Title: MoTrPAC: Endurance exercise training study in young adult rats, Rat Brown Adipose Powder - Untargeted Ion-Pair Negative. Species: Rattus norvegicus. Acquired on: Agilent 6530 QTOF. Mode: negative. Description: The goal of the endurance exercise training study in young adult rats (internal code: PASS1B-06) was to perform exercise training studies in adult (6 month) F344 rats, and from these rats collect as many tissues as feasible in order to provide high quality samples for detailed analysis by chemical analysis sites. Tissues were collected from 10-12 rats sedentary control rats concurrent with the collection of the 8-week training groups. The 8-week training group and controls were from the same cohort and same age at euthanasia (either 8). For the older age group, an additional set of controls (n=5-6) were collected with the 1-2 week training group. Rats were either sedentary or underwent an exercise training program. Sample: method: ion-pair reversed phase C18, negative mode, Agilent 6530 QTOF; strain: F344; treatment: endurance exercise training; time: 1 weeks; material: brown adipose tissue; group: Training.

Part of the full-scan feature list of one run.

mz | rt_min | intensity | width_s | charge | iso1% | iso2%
1129.984 | 10.64 | 3.1e3 | 6 | 1 | 34 | -
1086.021 | 10.64 | 2.9e3 | 6 | - | - | -
698.983 | 10.64 | 2.4e3 | 6 | - | - | -
878.076 | 10.69 | 7.2e3 | 6 | - | - | -
963.056 | 10.69 | 3.0e3 | 6 | - | - | -
1035.174 | 10.72 | 5.5e3 | 8 | - | - | -
828.112 | 10.72 | 5.5e3 | 6 | 1 | 29 | -
904.105 | 10.72 | 2.9e3 | 7 | 1 | 31 | -
495.102 | 10.74 | 1.1e4 | 7 | 2 | 46 | -
882.116 | 10.74 | 2.5e3 | 6 | 1 | 31 | -
885.093 | 10.75 | 4.6e3 | 7 | 1 | 34 | -
970.070 | 10.75 | 2.4e3 | 11 | 1 | 34 | -
906.055 | 10.75 | 2.2e3 | 5 | - | - | -
976.087 | 10.77 | 9.4e3 | 8 | 1 | 45 | 13
1061.063 | 10.77 | 4.9e3 | 9 | 1 | 59 | -
1146.044 | 10.77 | 2.8e3 | 9 | 1 | 41 | -
1036.173 | 10.77 | 2.0e3 | 9 | 1 | 64 | -
621.037 | 10.79 | 5.7e3 | 6 | 1 | 28 | -
482.961 | 10.79 | 2.7e3 | 20 | - | - | -
1102.343 | 10.79 | 2.2e3 | 8 | - | - | -
1057.155 | 10.80 | 2.8e3 | 9 | - | - | -
638.031 | 10.82 | 5.2e3 | 7 | 1 | 27 | -
782.133 | 10.82 | 4.8e3 | 7 | 1 | 37 | -
719.908 | 10.85 | 4.5e3 | 10 | 1 | 21 | -
755.074 | 10.85 | 4.5e3 | 6 | 1 | 37 | -
634.930 | 10.87 | 4.2e3 | 12 | - | - | -
776.111 | 10.87 | 2.5e3 | 6 | 1 | 32 | -
561.909 | 10.87 | 2.3e3 | 10 | - | - | -
624.905 | 10.89 | 3.1e3 | 11 | - | - | -
804.885 | 10.89 | 2.6e3 | 14 | - | - | -
558.900 | 10.89 | 2.3e3 | 9 | - | - | -
549.953 | 10.89 | 2.0e3 | 9 | - | - | -
766.066 | 10.90 | 9.5e3 | 7 | 1 | 32 | -
1034.964 | 10.90 | 6.4e3 | 7 | 1 | 30 | 11
1012.984 | 10.90 | 5.1e3 | 7 | 1 | 26 | -
1056.947 | 10.90 | 3.9e3 | 6 | 1 | 27 | 21
750.133 | 10.90 | 3.3e3 | 9 | 1 | 31 | 23
521.008 | 10.90 | 2.6e3 | 8 | - | - | -
697.925 | 10.90 | 2.4e3 | 10 | 1 | 27 | -
1078.930 | 10.90 | 2.3e3 | 9 | 1 | 41 | -
851.043 | 10.90 | 2.1e3 | 7 | 1 | 61 | -
835.110 | 10.90 | 2.0e3 | 6 | - | - | -
606.930 | 10.92 | 2.6e3 | 9 | 1 | 21 | -
889.864 | 10.92 | 2.6e3 | 13 | - | - | -
217.004 | 10.92 | 2.4e3 | 13 | - | - | -
907.094 | 10.97 | 3.1e3 | 6 | 1 | 60 | 30
674.027 | 10.99 | 3.9e3 | 6 | - | - | -
225.926 | 11.00 | 2.7e3 | 31 | - | - | -
748.115 | 11.04 | 3.1e3 | 7 | 1 | 25 | -
231.944 | 11.04 | 2.8e3 | 19 | - | - | -
194.988 | 11.05 | 2.4e3 | 4 | - | - | -
462.191 | 11.07 | 7.5e3 | 12 | 1 | 31 | 10
772.178 | 11.14 | 4.3e3 | 6 | 1 | 28 | -
316.921 | 11.15 | 3.2e3 | 18 | - | - | -
486.876 | 11.17 | 5.3e3 | 20 | - | - | -
143.992 | 11.17 | 2.1e3 | 21 | - | - | -
656.831 | 11.19 | 3.8e3 | 19 | - | - | -
161.914 | 11.20 | 5.5e3 | 11 | - | - | -
99.926 | 11.20 | 4.3e3 | 8 | - | - | -
911.763 | 11.20 | 2.6e3 | 19 | - | - | -
100.934 | 11.22 | 8.2e3 | 10 | - | - | -
115.921 | 11.22 | 7.3e3 | 11 | - | - | -
194.989 | 11.22 | 5.6e3 | 7 | - | - | -
395.149 | 11.22 | 4.8e3 | 12 | 1 | 37 | -
571.854 | 11.22 | 4.7e3 | 18 | - | - | -
741.809 | 11.22 | 4.0e3 | 18 | - | - | -
822.125 | 11.22 | 3.5e3 | 6 | 1 | 67 | -
379.297 | 11.22 | 2.4e3 | 6 | 1 | 23 | -
128.950 | 11.22 | 2.3e3 | 9 | - | - | -
907.104 | 11.22 | 2.1e3 | 5 | 1 | 44 | -
401.899 | 11.24 | 4.5e3 | 18 | - | - | -
116.928 | 11.24 | 3.3e3 | 13 | - | - | -
826.786 | 11.24 | 3.1e3 | 19 | - | - | -
241.011 | 11.24 | 2.6e3 | 8 | - | - | -
1081.719 | 11.24 | 2.5e3 | 9 | - | - | -
133.924 | 11.24 | 2.5e3 | 12 | - | - | -
996.741 | 11.24 | 2.2e3 | 16 | - | - | -
1146.068 | 11.25 | 5.8e3 | 10 | 1 | 52 | 25
1042.220 | 11.25 | 4.1e3 | 6 | 1 | 37 | 21
125.984 | 11.25 | 2.3e3 | 12 | - | - | -
63.993 | 11.27 | 6.1e3 | 10 | - | - | -
62.988 | 11.27 | 4.1e3 | 11 | - | - | -
126.988 | 11.27 | 3.4e3 | 10 | - | - | -
561.539 | 11.27 | 3.3e3 | 8 | 1 | 34 | -
226.995 | 11.29 | 4.6e3 | 6 | - | - | -
1159.100 | 11.30 | 1.0e4 | 6 | 1 | 44 | 20
1093.657 | 11.30 | 7.4e3 | 5 | 1 | 45 | -
1109.120 | 11.30 | 5.7e3 | 5 | 1 | 50 | 30
1097.630 | 11.30 | 2.8e3 | 6 | 2 | 125 | -
1127.095 | 11.32 | 8.4e3 | 7 | 1 | 46 | 46
546.074 | 11.32 | 5.3e3 | 6 | 2 | 40 | -
1131.100 | 11.32 | 4.2e3 | 7 | 1 | 48 | 40
1104.146 | 11.32 | 3.9e3 | 5 | 2 | 84 | -
1149.077 | 11.32 | 2.7e3 | 8 | 1 | 46 | 59
1153.087 | 11.32 | 2.3e3 | 7 | 1 | 60 | -
1115.639 | 11.32 | 2.3e3 | 5 | 1 | 40 | -
940.618 | 11.35 | 7.5e3 | 5 | 2 | 63 | -
1014.149 | 11.35 | 4.4e3 | 7 | 1 | 42 | 26
618.202 | 11.35 | 3.3e3 | 6 | 1 | 29 | 18
951.610 | 11.35 | 2.5e3 | 6 | 2 | 91 | -
908.042 | 11.37 | 2.1e3 | 8 | - | - | -
1182.632 | 11.39 | 9.6e3 | 5 | 2 | 72 | -
1171.642 | 11.39 | 8.3e3 | 4 | 2 | 76 | -
382.549 | 11.39 | 5.7e3 | 6 | - | - | -
867.044 | 11.39 | 5.6e3 | 6 | 1 | 33 | 15
999.315 | 11.39 | 5.6e3 | 8 | 1 | 50 | 19
1193.622 | 11.39 | 5.0e3 | 6 | 2 | 132 | -
889.027 | 11.39 | 4.1e3 | 7 | 1 | 39 | 19
799.080 | 11.39 | 2.7e3 | 5 | 2 | 62 | -
888.010 | 11.39 | 2.5e3 | 6 | - | - | -
957.270 | 11.39 | 2.3e3 | 7 | 1 | 41 | -
852.138 | 11.40 | 8.7e3 | 6 | 1 | 34 | 14
886.058 | 11.40 | 2.9e3 | 7 | 1 | 33 | -
974.003 | 11.40 | 2.4e3 | 8 | - | - | -
1106.274 | 11.40 | 2.0e3 | 8 | 1 | 42 | -
819.014 | 11.40 | 2.0e3 | 6 | 1 | 41 | -
1064.997 | 11.43 | 9.0e3 | 6 | 1 | 30 | -
1149.974 | 11.43 | 5.5e3 | 6 | 1 | 26 | 14
399.321 | 11.45 | 5.2e3 | 8 | 1 | 25 | -
339.300 | 11.45 | 2.9e3 | 8 | 1 | 23 | -
478.184 | 11.45 | 2.3e3 | 7 | 1 | 37 | -
402.296 | 11.47 | 6.1e3 | 8 | - | - | -
549.168 | 11.47 | 3.9e3 | 6 | - | - | -
415.210 | 11.47 | 2.8e3 | 6 | - | - | -
915.074 | 11.50 | 1.1e4 | 6 | 1 | 37 | 13
937.056 | 11.50 | 1.1e4 | 6 | 1 | 36 | 17
1022.034 | 11.50 | 6.9e3 | 6 | 1 | 33 | 16
1107.010 | 11.50 | 5.0e3 | 6 | 1 | 29 | 21
1191.988 | 11.50 | 3.8e3 | 7 | - | - | -
1041.328 | 11.50 | 2.5e3 | 6 | 1 | 42 | -
1055.346 | 11.52 | 4.7e3 | 5 | 1 | 53 | 24
780.121 | 11.52 | 2.3e3 | 5 | - | - | -
432.180 | 11.52 | 2.2e3 | 6 | - | - | -
1140.322 | 11.53 | 2.7e3 | 5 | 1 | 43 | 23
369.240 | 11.55 | 2.5e3 | 7 | 1 | 35 | -
637.287 | 11.57 | 3.4e3 | 6 | 1 | 34 | -
818.012 | 11.58 | 3.4e3 | 7 | 2 | 60 | -
866.158 | 11.60 | 4.2e3 | 7 | 1 | 29 | -
1144.168 | 11.65 | 3.6e3 | 6 | 1 | 41 | 25
343.261 | 11.65 | 2.4e3 | 6 | - | - | -
560.590 | 11.65 | 2.1e3 | 4 | - | - | -
1122.188 | 11.67 | 6.6e3 | 6 | 1 | 47 | 24
477.184 | 11.68 | 7.0e3 | 6 | 1 | 21 | -
168.989 | 11.68 | 6.4e3 | 7 | - | - | -
316.921 | 11.72 | 7.3e3 | 38 | - | - | -
259.001 | 11.72 | 2.1e3 | 16 | - | - | -
784.149 | 11.73 | 5.8e3 | 7 | 1 | 42 | -
357.312 | 11.73 | 4.1e3 | 8 | 1 | 29 | -
474.192 | 11.75 | 2.6e3 | 8 | - | - | -
756.184 | 11.78 | 4.6e3 | 6 | 1 | 39 | 20
725.117 | 11.80 | 4.4e3 | 10 | 2 | 65 | -
485.334 | 11.80 | 3.2e3 | 7 | 1 | 32 | -
339.302 | 11.85 | 1.0e4 | 7 | 1 | 24 | -
822.133 | 11.85 | 3.8e3 | 6 | 1 | 39 | -
180.990 | 11.88 | 2.4e3 | 14 | - | - | -
1081.719 | 11.90 | 4.0e3 | 29 | - | - | -
244.986 | 11.92 | 4.8e3 | 9 | - | - | -
656.831 | 11.93 | 7.9e3 | 33 | 1 | 9 | -
486.876 | 11.93 | 7.5e3 | 36 | - | - | -
911.764 | 11.95 | 5.1e3 | 30 | - | - | -
1166.696 | 11.97 | 3.0e3 | 26 | - | - | -
343.260 | 11.98 | 4.0e3 | 9 | 1 | 28 | -
996.741 | 12.00 | 4.5e3 | 29 | - | - | -
357.312 | 12.02 | 3.0e3 | 8 | 1 | 38 | -
880.174 | 12.02 | 2.3e3 | 6 | - | - | -
401.899 | 12.03 | 6.6e3 | 36 | - | - | -
826.786 | 12.03 | 5.5e3 | 33 | - | - | -
571.853 | 12.05 | 8.4e3 | 32 | - | - | -
741.809 | 12.05 | 8.3e3 | 27 | - | - | -
231.944 | 12.07 | 4.2e3 | 39 | - | - | -
1160.679 | 12.08 | 2.2e3 | 5 | - | - | -
432.271 | 12.10 | 6.5e3 | 8 | 1 | 26 | -
143.992 | 12.10 | 3.5e3 | 11 | - | - | -
990.724 | 12.10 | 2.7e3 | 7 | - | - | -
1075.701 | 12.10 | 2.4e3 | 6 | - | - | -
1051.943 | 12.10 | 2.1e3 | 4 | - | - | -
141.017 | 12.12 | 4.2e3 | 6 | - | - | -
465.988 | 12.12 | 3.7e3 | 11 | - | - | -
545.017 | 12.12 | 2.3e3 | 7 | - | - | -
386.959 | 12.12 | 2.1e3 | 5 | - | - | -
299.007 | 12.13 | 7.8e3 | 11 | 1 | 13 | -
381.011 | 12.13 | 7.4e3 | 8 | 1 | 15 | 14
383.985 | 12.13 | 5.2e3 | 11 | - | - | -
463.016 | 12.13 | 4.3e3 | 9 | - | - | -
301.982 | 12.13 | 3.7e3 | 13 | - | - | -
541.975 | 12.13 | 2.4e3 | 7 | - | - | -
770.200 | 12.13 | 2.1e3 | 5 | 1 | 48 | -
219.978 | 12.15 | 9.5e3 | 14 | - | - | -
374.993 | 12.15 | 7.6e3 | 7 | - | - | -
456.998 | 12.15 | 4.9e3 | 7 | 1 | 19 | -
539.001 | 12.15 | 2.9e3 | 6 | - | - | -
459.971 | 12.15 | 2.6e3 | 8 | - | - | -
380.942 | 12.15 | 2.6e3 | 9 | - | - | -
222.953 | 12.17 | 6.1e3 | 13 | - | - | -
858.132 | 12.17 | 4.8e3 | 7 | 1 | 33 | -
377.968 | 12.17 | 3.7e3 | 10 | - | - | -
644.797 | 12.17 | 3.5e3 | 13 | - | - | -
474.843 | 12.17 | 3.5e3 | 9 | - | - | -
559.820 | 12.17 | 3.4e3 | 10 | - | - | -
729.776 | 12.17 | 3.4e3 | 16 | - | - | -
